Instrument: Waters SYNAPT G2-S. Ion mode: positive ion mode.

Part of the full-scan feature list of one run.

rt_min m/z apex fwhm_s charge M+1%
0.64 722.4984 8.3e2 25 - -
0.71 837.2370 7.6e2 65 - -
0.91 837.2261 7.4e2 62 - -
1.05 459.4702 8.7e2 44 - -
1.11 688.2038 8.3e2 41 - -
1.25 721.5044 2.1e5 17 1 43
1.25 663.4510 1.6e5 17 1 42
1.25 701.4068 4.4e4 17 1 41
1.25 607.3897 1.9e4 25 - -
1.25 685.4331 1.6e4 17 1 45
1.25 495.2637 1.4e4 12 - -
1.25 439.2019 1.2e4 17 - -
1.25 750.5192 6.4e3 29 - -
1.25 327.0780 4.7e3 22 - -
1.25 499.1506 3.4e3 17 - -
1.25 483.1772 2.1e3 17 - -
1.25 461.1932 1.1e3 32 - -
1.25 251.0462 1.0e3 29 - -
1.33 343.0733 5.7e3 17 - -
1.33 430.2417 1.8e3 17 - -
1.33 357.2395 1.6e3 40 - -
1.33 473.3205 1.5e3 17 - -
1.33 347.3135 8.7e2 79 - -
1.33 457.2722 7.9e2 37 - -
1.39 288.2893 9.8e3 12 - -
1.39 445.2914 4.8e3 17 - -
1.39 577.3696 3.8e3 12 - -
1.39 561.3741 3.8e3 20 - -
1.39 503.3320 3.6e3 29 - -
1.39 512.4135 3.3e3 25 - -
1.39 649.4266 3.1e3 32 - -
1.39 363.3100 3.1e3 12 - -
1.39 611.3529 2.8e3 20 - -
1.39 540.4442 2.6e3 20 - -
1.39 401.2652 2.4e3 13 - -
1.39 556.4390 2.1e3 12 - -
1.39 607.3867 1.3e3 29 - -
1.39 523.3017 1.3e3 29 - -
1.39 133.0863 1.1e3 37 - -
1.39 707.4802 8.3e2 20 - -
